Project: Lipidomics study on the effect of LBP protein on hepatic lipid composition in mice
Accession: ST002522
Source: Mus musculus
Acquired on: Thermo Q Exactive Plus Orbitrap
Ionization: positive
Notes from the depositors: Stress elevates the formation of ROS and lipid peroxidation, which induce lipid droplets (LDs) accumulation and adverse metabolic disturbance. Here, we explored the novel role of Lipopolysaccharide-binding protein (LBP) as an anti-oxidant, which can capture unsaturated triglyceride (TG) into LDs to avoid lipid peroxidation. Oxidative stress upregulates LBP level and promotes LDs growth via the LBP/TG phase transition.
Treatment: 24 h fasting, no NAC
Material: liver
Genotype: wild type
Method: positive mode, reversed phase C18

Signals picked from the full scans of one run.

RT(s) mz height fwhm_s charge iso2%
465 1548.0939 2.5e6 6 1 47
465 712.4900 1.6e6 6 1 -
465 883.5266 9.2e5 6 - -
465 610.5400 5.9e5 37 - -
465 924.7955 5.3e5 7 - -
466 1512.0957 1.1e7 6 1 53
466 766.5357 1.6e6 9 - -
466 794.5076 1.5e6 13 1 -
466 1617.0824 8.2e5 8 1 -
466 1487.0814 7.0e5 6 - -
468 721.5829 3.4e6 6 1 -
468 1210.8087 1.6e6 11 1 -
468 756.1679 8.9e5 11 - -
468 846.5211 5.4e5 9 - -
469 1562.1101 1.1e7 9 1 46
469 201.6446 4.9e6 6 - -
469 1544.0643 4.4e6 9 1 38
469 201.8953 2.5e6 6 - -
469 1576.0324 1.9e6 5 - -
469 647.5029 1.8e6 6 - -
469 844.5212 1.1e6 12 - -
469 269.2103 6.7e5 256 - -
470 1612.1270 7.5e6 6 1 49
470 1586.1110 6.6e6 6 1 64
470 201.6386 6.6e6 8 2 -
470 1594.0796 4.8e6 6 1 61
470 201.8893 3.5e6 8 - -
470 1568.0625 2.2e6 9 1 -
470 806.1549 1.0e6 4 - -
470 786.5154 9.9e5 21 - -
470 1598.1040 9.9e5 8 - -
470 692.5221 7.7e5 6 - -
471 1536.0967 6.3e6 6 1 57
471 814.5587 3.0e6 6 1 -
472 802.5333 4.7e6 10 1 -
472 784.5845 2.4e6 5 - -
472 1560.0960 2.2e6 9 1 -
472 1526.0156 9.6e5 6 - -
474 301.2252 2.0e6 27 - -
474 1518.0449 2.0e6 11 1 -
474 1494.0454 2.0e6 5 - -
474 597.4862 1.0e6 6 - -
474 786.5977 6.7e5 17 - -
475 842.5881 2.8e6 6 1 -
475 337.2722 9.3e5 14 - -
475 870.5461 9.0e5 6 - -
475 848.7669 7.5e5 6 - -
475 855.5667 7.3e5 7 - -
475 1528.0509 6.8e5 6 - -
475 1543.0521 6.7e5 8 - -
476 747.5155 1.0e7 6 1 11
476 681.4709 5.1e6 5 1 -
476 769.4970 1.8e6 5 - -
476 1503.0578 1.2e6 5 - -
476 979.6356 1.1e6 12 - -
476 621.4874 1.1e6 5 - -
476 648.5180 9.7e5 5 - -
476 1553.0703 7.1e5 6 1 -
476 899.7849 6.9e5 11 - -
476 878.8108 6.0e5 5 - -
477 688.4903 1.5e6 9 - -
477 720.4950 6.6e5 5 - -
477 775.5666 5.5e5 5 - -
478 811.5706 1.3e6 9 - -
478 584.5596 1.3e6 9 - -
480 718.5368 2.6e6 6 - -
480 1529.0742 2.4e6 7 1 52
480 922.7815 6.3e5 16 - -
481 719.5691 8.7e6 5 1 -
481 790.5602 8.4e6 8 1 -
481 1538.1115 7.4e6 7 1 50
481 1588.1235 4.3e6 6 1 46
481 773.5304 2.0e6 7 - -
481 794.0601 1.7e6 5 - -
481 1555.0881 1.6e6 7 1 -
481 1195.8296 1.2e6 6 - -
481 760.5123 7.5e5 10 - -
482 601.5181 5.2e6 12 1 16
482 1550.1119 5.2e6 6 1 -
482 1532.0666 2.9e6 5 1 -
482 856.5825 2.3e6 8 - -
482 826.5960 2.1e6 17 - -
482 734.5771 2.0e6 5 - -
482 810.5233 1.7e6 24 - -
482 810.5997 1.5e6 6 - -
482 1576.1169 1.2e6 7 - -
482 1572.0858 7.5e5 8 - -
482 788.4758 5.7e5 11 - -
483 613.5180 9.7e6 7 1 15
483 873.5453 6.0e6 7 1 -
483 602.4770 3.2e6 6 1 -
483 1655.1053 1.6e6 5 1 -
483 840.6193 8.4e5 12 1 -
483 664.4554 6.4e5 12 - -
484 820.5227 2.2e6 12 1 69
484 872.5647 1.4e6 5 - -
485 652.4934 4.4e6 5 1 -
485 1238.8417 3.7e6 5 1 -
485 814.5349 2.2e6 7 1 -
485 1497.0699 1.7e6 6 - -
485 827.6002 1.0e6 13 - -
485 1215.7643 9.8e5 5 - -
485 383.3293 5.9e5 18 - -
487 678.5082 3.6e6 5 1 -
487 573.4860 5.2e5 5 - -
488 339.2883 4.4e6 6 1 -
488 816.5871 4.1e6 5 1 -
488 792.5751 3.9e6 6 1 -
488 882.5979 3.6e6 8 1 -
488 775.5466 1.9e6 6 1 -
488 740.5566 1.9e6 7 - -
488 662.4491 1.6e6 5 - -
488 623.5025 1.6e6 9 - -
488 663.4530 1.4e6 13 - -
488 854.5658 9.2e5 7 - -
488 903.8188 5.7e5 6 - -
489 776.5203 9.7e6 7 1 -
489 1548.0883 1.1e6 7 - -
489 1502.0178 9.7e5 4 - -
489 916.5880 6.2e5 6 - -
490 1520.0657 3.7e6 6 1 47
490 823.6015 9.3e5 6 - -
490 1560.0937 8.2e5 5 - -
492 790.5321 1.2e7 7 1 17
492 1538.1112 6.6e6 6 1 54
492 1494.0486 3.8e6 5 1 45
492 858.5980 2.3e6 6 1 -
492 794.5091 2.2e6 5 - -
492 627.5346 1.3e6 7 - -
492 812.5391 1.1e6 14 - -
492 800.5859 7.8e5 6 - -
493 1500.0969 9.5e6 5 1 -
493 1534.0794 2.5e6 5 1 59
493 578.4762 2.4e6 4 - -
493 704.5780 1.5e6 5 - -
493 589.5178 1.3e6 5 - -
493 821.5824 9.3e5 5 - -
494 767.5352 2.9e6 9 - -
494 767.5728 9.8e5 6 - -
495 1550.1112 1.1e7 4 1 56
495 1588.1237 3.6e6 5 - -
495 1571.0816 2.6e6 4 - -
497 806.1328 5.5e6 7 - -
498 806.9805 7.2e6 10 1 -
498 806.1766 4.1e6 7 - -
498 403.0264 2.9e6 7 2 -
499 403.2770 3.5e6 6 - -
499 403.5422 1.6e6 3 - -
499 301.2290 1.0e7 5 - -
499 926.5740 4.2e6 9 - -
500 811.5811 3.6e6 9 - -
500 911.5629 2.4e6 3 - -
500 201.7642 2.0e6 7 - -
500 806.7307 3.8e6 4 - -
500 651.5346 3.6e6 4 1 -
501 808.4839 4.3e6 1 - -
501 927.5759 3.2e6 8 - -
501 202.3960 1.2e6 7 - -
501 928.5858 8.7e6 7 1 -
501 1546.0817 7.6e6 4 1 69
501 772.5252 3.4e6 4 - -
501 202.3913 1.9e6 7 - -
502 301.2281 1.1e7 4 - -
502 1702.1224 8.6e6 4 1 46
502 714.5050 6.5e6 3 1 -
502 781.5556 3.1e6 14 - -
502 604.4926 2.6e6 4 - -
502 726.5076 1.7e6 4 - -
502 1635.1168 1.1e6 10 - -
503 1576.1278 2.7e6 7 - -
504 1535.1480 3.5e6 7 1 -
506 208.1423 1.1e7 7 2 -
506 208.1487 7.3e6 7 2 -
506 208.3930 6.4e6 7 - -
506 208.3994 4.5e6 7 - -
506 870.5391 2.6e6 7 1 -
507 725.5544 7.6e6 6 1 -
507 844.5212 5.1e6 10 1 -
507 369.3504 3.8e6 12 1 -
507 776.5761 3.6e6 5 1 -
507 1577.1309 2.8e6 9 - -
507 1512.0994 2.8e6 6 1 -
507 728.5191 2.4e6 11 - -
507 628.4935 2.4e6 8 - -
507 862.6203 2.1e6 8 - -
507 850.6056 1.8e6 8 - -
507 1728.1374 1.3e6 7 1 -
508 1602.1370 1.3e6 8 - -
508 768.5503 1.3e6 11 - -
509 301.2237 5.7e6 6 - -
509 584.5595 5.3e6 7 1 -
509 752.5219 3.5e6 8 1 -
509 864.6228 1.6e6 9 - -
510 648.5188 7.3e6 5 1 14
510 1598.1134 6.9e6 6 1 57
510 520.5076 1.4e6 11 - -
510 676.5511 1.4e6 5 - -
510 521.5111 8.2e5 8 - -
512 814.5337 7.3e6 5 1 -
512 704.5255 5.7e6 9 1 -
512 1624.1272 2.8e6 5 - -
512 766.5721 2.2e6 5 - -
512 900.7970 2.0e6 8 1 -
513 536.1641 8.1e6 6 1 38
513 1538.1120 6.5e6 3 1 50
513 754.5347 6.2e6 3 - -
513 874.7837 4.5e6 9 1 -
513 876.7949 3.2e6 8 1 -
513 796.5821 3.0e6 5 - -
513 872.7663 2.9e6 8 1 -
513 762.5051 2.7e6 5 - -
513 630.5078 2.6e6 5 - -
514 729.5894 1.0e7 5 1 -
514 804.5498 7.4e6 5 1 -
514 1575.1159 3.5e6 3 - -
514 1570.0815 3.5e6 3 1 -
514 575.5016 1.7e6 5 - -
515 778.5362 3.5e6 7 - -
516 783.6384 7.0e6 10 - -
516 932.6195 3.0e6 6 - -
516 226.1437 2.5e6 5 - -
518 783.4614 3.7e6 7 - -
518 391.0272 2.2e6 6 - -
518 391.2782 1.8e6 9 - -
519 818.5665 2.2e6 9 - -
520 930.6042 1.6e6 7 - -
522 630.5085 8.9e6 5 1 -
522 604.4925 4.8e6 6 1 -
523 301.2227 4.3e6 13 - -
523 786.5024 2.9e6 10 - -
523 740.5208 1.9e6 5 - -
523 728.5214 1.4e6 4 - -
524 202.1483 7.0e6 6 - -
524 202.3931 6.2e6 5 - -
524 202.3991 3.3e6 5 - -
525 1598.1108 1.2e7 4 1 45
525 649.5176 7.9e6 4 - -
525 749.5319 6.2e6 5 1 -
525 1678.0981 3.4e6 5 - -
526 603.5334 8.2e6 7 1 -
527 863.5636 4.6e6 4 - -
527 898.5791 1.8e6 6 - -
529 379.0265 4.0e6 7 2 -
529 379.2772 3.7e6 6 - -
529 759.9535 3.2e6 8 - -
529 759.3981 2.0e6 7 - -
529 757.2260 1.8e6 5 - -
531 758.4635 1.1e7 10 1 -
531 758.2083 4.2e6 8 1 -
533 705.5882 8.9e6 6 1 -
533 680.5236 8.7e6 5 1 -
533 700.5712 5.7e6 4 - -
534 848.5628 9.4e6 5 1 -
534 1578.1451 7.1e6 4 1 50
534 301.2251 6.3e6 16 - -
534 887.5613 3.1e6 6 - -
536 788.5946 4.4e6 7 - -
536 690.5049 3.0e6 6 - -
537 1505.0351 5.2e6 4 - -
537 1553.0502 1.9e6 5 - -
538 846.5986 2.0e6 8 - -
540 762.5020 4.6e6 4 - -
540 841.6407 2.6e6 6 - -
540 1222.8470 2.1e6 5 - -
541 874.5785 5.2e6 5 - -
542 1530.0466 3.7e6 13 - -
542 1554.1399 2.0e6 5 - -
542 628.5365 2.0e6 20 - -
543 778.5356 1.0e7 5 - -
543 788.5143 3.0e6 4 - -
543 867.6550 2.2e6 5 1 -
543 1579.0695 1.8e6 7 - -
544 629.5493 9.6e6 5 1 -
544 744.5538 8.2e6 5 1 -
544 603.5336 8.1e6 8 1 -
544 889.5769 4.3e6 5 1 -
544 562.5176 2.7e6 6 - -
544 1655.1080 2.1e6 4 - -
544 875.7864 1.8e6 10 - -
544 776.5495 1.7e6 5 - -
545 1574.1115 6.0e6 8 1 83
545 202.1424 3.6e6 6 - -
545 1558.0802 3.5e6 4 - -
545 833.5860 3.2e6 35 - -
545 872.7669 2.5e6 42 - -
545 202.1481 2.4e6 6 - -
545 1556.0610 2.1e6 7 1 -
545 898.5772 1.5e6 10 - -
545 202.3934 1.5e6 4 - -
546 1592.1578 7.9e6 4 1 55
546 1560.0918 1.6e6 4 - -
546 1590.1421 1.5e6 13 1 -
546 830.5647 1.5e6 19 - -
546 662.5699 1.4e6 22 - -
547 784.4975 7.0e6 7 1 -
547 784.6504 4.2e6 7 - -
547 752.6059 4.2e6 5 - -
548 784.4741 2.8e6 6 - -
548 1531.1493 1.5e6 10 - -
548 784.9871 1.4e6 5 - -
549 1456.0319 7.8e6 6 1 -
549 918.6041 6.5e6 6 1 -
549 589.4812 3.3e6 5 - -
549 641.5494 3.3e6 5 - -
549 692.5573 3.1e6 5 - -
549 770.5671 3.1e6 5 1 -
549 337.2723 3.0e6 8 - -
549 1462.0776 2.5e6 4 1 -
549 860.6133 1.8e6 11 - -
549 1529.0558 1.8e6 5 - -
549 634.5390 9.2e5 11 - -
550 1464.0359 1.1e7 5 1 45
550 1474.0806 8.5e6 8 1 56
550 738.5033 5.2e6 8 1 -
550 682.5387 3.7e6 5 - -
550 817.6399 3.2e6 6 1 -
551 531.5461 9.2e6 5 1 -
551 792.5879 7.8e6 9 - -
551 513.5355 5.2e6 5 - -
552 1494.0500 7.3e6 4 1 50
552 1512.0964 6.3e6 6 1 52
552 1580.1598 3.1e6 6 1 -
552 1563.1152 1.9e6 8 - -
552 1530.1478 1.2e6 9 - -
552 704.5779 9.5e5 12 - -
552 844.6191 9.3e5 7 - -
553 1538.1117 5.7e6 7 1 -
553 1554.1478 3.1e6 7 1 -
553 818.5650 2.7e6 12 1 -
553 1536.0945 2.1e6 5 - -
553 283.2045 1.7e6 9 - -
553 1541.1248 1.6e6 7 - -
553 857.5734 1.5e6 6 - -
554 524.5026 8.9e6 5 1 -
554 1527.1151 6.0e6 7 1 -
554 1509.0672 5.2e6 14 1 -
554 506.4921 5.1e6 5 1 -
554 1520.0654 4.8e6 6 1 -
554 1553.1306 1.4e6 6 - -
554 772.5403 1.2e6 7 - -
554 1535.0894 1.0e6 10 - -
556 630.5087 1.2e7 5 1 -
556 874.7826 3.3e6 66 - -
556 1490.0574 1.6e6 8 1 -
557 843.6551 2.2e6 6 - -
557 886.5790 1.7e6 5 - -
557 1555.0654 1.4e6 8 1 -
557 653.5542 1.1e6 5 - -
557 361.2724 9.6e5 5 - -
558 680.5241 1.0e7 5 1 -
558 804.5507 5.6e6 10 1 -
558 807.6335 4.5e6 6 1 -
558 711.4947 4.2e6 5 1 -
558 718.5723 4.0e6 12 1 -
558 788.5428 2.8e6 23 1 -
558 703.5734 2.4e6 29 - -
558 689.5130 1.9e6 4 - -
558 385.2726 1.6e6 5 - -
558 652.5499 1.6e6 5 - -
558 591.5336 1.5e6 5 - -
558 882.5829 1.2e6 4 - -
558 1565.1301 9.9e5 10 - -
559 814.5490 4.0e6 30 - -
559 781.5504 3.5e6 15 - -
559 727.4685 1.4e6 5 - -
559 339.2882 9.1e5 5 - -
559 201.6391 6.8e5 10 - -
560 832.5822 5.4e6 35 - -
560 790.5713 3.0e6 5 1 -
560 838.5541 2.8e6 14 - -
560 902.8137 1.7e6 10 - -
560 480.3074 1.4e6 6 - -
560 1530.0533 6.5e5 7 - -
561 754.5370 1.2e7 7 - -
561 750.5414 1.1e7 7 1 12
561 742.5701 7.5e6 6 1 -
561 661.4798 2.5e6 5 - -
561 886.6281 2.4e6 6 1 -
561 554.5127 2.0e6 5 - -
561 536.5024 1.9e6 5 - -
561 311.2569 1.5e6 5 - -
561 828.5490 1.1e6 5 - -
562 615.4979 1.1e7 5 1 -
562 816.5870 3.5e6 5 - -
562 660.5560 3.3e6 6 - -
562 335.2570 3.0e6 5 - -
562 659.5374 1.0e6 5 - -
562 598.4900 9.6e5 5 - -
563 1538.1132 5.2e6 5 1 -
563 932.6201 4.1e6 6 1 -
563 1544.1593 4.1e6 5 - -
563 1532.0614 3.2e6 7 1 -
563 1556.1602 2.4e6 4 - -
563 1514.1118 2.3e6 4 1 -
563 655.5657 2.3e6 5 - -
564 906.6033 9.3e6 6 1 -
564 820.6199 7.1e6 4 1 -
564 629.5502 5.2e6 6 1 -
564 889.5771 2.9e6 3 - -
565 1600.1276 9.5e6 5 1 46
